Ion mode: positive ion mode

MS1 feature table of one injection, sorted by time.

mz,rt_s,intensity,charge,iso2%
608.382,182,9.4e3,-,-
407.142,182,8.8e3,-,-
613.339,182,6.5e3,-,-
425.201,182,6.0e3,-,-
784.360,182,5.1e3,-,-
179.065,182,4.9e3,-,-
830.418,182,9.9e3,2,-
548.278,182,9.2e3,-,-
566.601,182,6.4e3,3,-
274.137,183,2.8e4,2,-
547.267,183,7.5e3,2,-
831.905,183,6.1e3,2,-
400.194,183,1.1e4,-,-
498.248,183,5.4e3,2,-
498.500,183,5.3e3,-,-
930.436,183,5.1e3,-,-
772.912,183,4.4e3,-,-
930.013,183,4.1e3,-,-
416.200,183,1.3e4,2,-
532.917,183,9.0e3,3,-
399.941,183,7.6e3,-,-
930.289,183,5.1e3,-,-
930.154,183,4.9e3,-,-
930.588,183,4.5e3,-,-
539.795,184,2.7e4,2,-
779.898,184,1.4e4,2,-
524.941,184,1.2e4,1,-
549.527,184,5.5e3,-,-
537.587,184,4.1e3,3,-
719.381,184,1.0e4,3,-
786.900,184,5.4e3,2,-
525.610,184,5.2e3,-,-
487.221,184,4.0e3,-,-
502.773,184,1.0e4,2,-
540.540,184,9.8e3,-,-
536.775,184,7.8e3,-,-
598.778,185,2.6e4,2,-
732.338,185,2.2e4,2,-
506.535,185,1.8e4,3,-
536.264,185,1.4e4,-,-
488.556,185,1.4e4,3,-
759.292,185,1.4e4,2,-
350.166,185,1.2e4,-,-
442.208,185,1.1e4,3,-
751.309,185,1.0e4,2,-
524.741,185,9.9e3,-,-
371.420,185,9.2e3,-,-
445.193,185,8.1e3,-,-
475.230,185,7.8e3,-,-
501.204,185,6.8e3,3,-
484.248,185,6.5e3,-,-
516.757,185,6.5e3,-,-
507.195,185,6.4e3,-,-
817.936,185,5.9e3,2,-
429.416,185,5.4e3,-,-
499.208,185,5.3e3,-,-
714.684,185,5.1e3,3,-
367.172,185,4.9e3,-,-
711.374,185,4.6e3,1,-
537.022,185,4.5e3,-,-
371.665,185,4.4e3,-,-
762.298,185,4.3e3,2,-
518.765,185,4.2e3,2,-
743.818,185,4.0e3,-,-
380.150,185,1.0e4,-,-
366.919,185,7.7e3,-,-
607.297,185,7.3e3,-,-
380.404,185,7.2e3,-,-
558.611,185,5.4e3,3,-
491.257,185,2.2e4,3,-
792.434,185,1.4e4,2,-
736.878,185,7.1e3,2,-
556.989,185,7.0e3,3,-
654.315,185,5.7e3,3,-
503.905,185,5.4e3,-,-
528.965,185,4.1e3,-,-
541.282,185,7.9e3,3,-
609.032,186,4.4e3,3,-
541.783,186,4.3e3,-,-
406.866,186,2.0e4,3,-
609.792,186,1.3e4,2,-
601.809,186,1.2e4,-,-
442.760,186,6.7e3,2,-
443.008,186,5.1e3,-,-
498.483,186,1.2e4,-,-
432.746,186,4.9e3,-,-
727.329,186,4.8e3,-,-
652.655,186,4.7e3,-,-
243.206,187,1.2e4,-,-
663.973,187,1.1e4,3,-
726.340,187,8.3e3,2,-
552.303,187,8.0e3,2,-
976.474,187,7.4e3,-,-
658.648,187,4.6e3,3,-
497.213,187,4.6e3,2,-
826.404,187,4.6e3,1,-
486.588,187,4.6e3,3,-
984.469,187,1.9e4,-,-
498.229,187,1.1e4,2,-
593.326,187,5.3e3,1,-
492.737,187,4.8e3,-,-
497.222,187,4.7e3,2,-
300.118,187,4.3e3,-,-
481.750,187,2.8e4,2,-
962.489,187,2.4e4,1,17
500.726,187,1.3e4,2,-
793.443,187,1.2e4,1,-
321.500,187,1.1e4,3,-
503.735,187,1.0e4,2,-
978.453,187,8.1e3,1,-
446.262,187,5.0e3,-,-
540.205,187,4.3e3,-,-
461.757,188,1.3e4,-,-
722.400,188,6.8e3,-,-
273.951,188,4.0e3,-,-
912.502,188,1.1e4,1,17
475.728,188,9.5e3,2,-
446.763,188,9.3e3,2,-
522.291,188,7.5e3,-,-
380.682,188,7.4e3,2,-
272.936,188,6.4e3,-,-
139.016,188,5.7e3,-,-
567.278,188,5.0e3,1,-
467.740,188,4.6e3,2,-
489.327,188,4.5e3,-,-
218.974,188,4.5e3,-,-
317.490,188,5.8e3,3,-
455.245,188,5.7e3,-,-
713.688,189,1.7e4,3,-
273.166,189,1.3e4,-,-
545.255,189,4.9e3,2,-
545.010,189,4.1e3,2,-
652.688,189,7.4e3,3,-
490.022,189,5.8e3,-,-
236.999,189,4.9e3,-,-
464.020,189,4.7e3,-,-
464.273,189,4.4e3,-,-
239.088,189,2.1e4,1,-
260.185,189,1.7e4,-,-
229.142,189,1.2e4,-,-
600.002,189,1.1e4,3,-
229.139,190,1.2e4,1,-
217.104,190,7.7e3,-,-
272.933,190,6.5e3,-,-
541.244,190,6.5e3,-,-
450.507,190,6.4e3,-,-
394.197,190,1.4e4,1,-
599.489,190,7.9e3,-,-
749.359,190,5.0e3,-,-
459.989,190,4.4e3,-,-
599.288,190,6.0e3,-,-
749.110,190,5.4e3,-,-
599.696,190,5.4e3,-,-
612.298,190,4.6e3,3,-
569.275,191,2.0e4,3,-
241.105,191,1.9e4,-,-
619.285,191,7.0e3,2,-
638.256,191,6.2e3,2,-
521.805,191,5.2e3,2,-
853.912,191,4.6e3,-,-
505.296,191,7.7e3,3,-
484.493,191,6.7e3,-,-
539.293,191,5.5e3,3,-
484.245,191,5.5e3,2,-
506.298,191,4.2e3,-,-
570.283,191,4.1e3,-,-
827.380,191,1.2e4,2,-
582.318,191,5.1e3,3,-
564.790,192,1.6e4,2,-
564.539,192,1.4e4,2,-
574.310,192,1.2e4,-,-
452.038,192,1.1e4,-,-
551.921,192,9.6e3,3,-
451.831,192,8.0e3,-,-
765.078,192,6.0e3,3,-
752.377,192,5.5e3,3,-
547.030,192,4.4e3,-,-
608.624,192,1.1e4,-,-
912.429,192,9.8e3,2,-
574.063,192,8.5e3,2,-
452.230,192,8.2e3,-,-
609.291,192,5.9e3,-,-
503.788,192,1.2e4,-,-
452.238,192,6.2e3,-,-
412.687,192,4.1e3,-,-
430.242,193,1.5e4,1,-
503.538,193,1.2e4,2,-
255.942,193,1.0e4,-,-
598.825,193,7.6e3,-,-
504.494,193,7.4e3,-,-
504.246,193,7.2e3,2,-
786.419,193,5.2e3,1,-
671.988,193,5.2e3,3,-
648.310,193,4.5e3,-,-
671.377,193,4.4e3,3,-
656.034,193,4.4e3,-,-
273.955,193,4.3e3,-,-
329.150,193,1.5e4,2,-
680.830,193,1.7e4,2,-
466.871,193,5.9e3,3,-
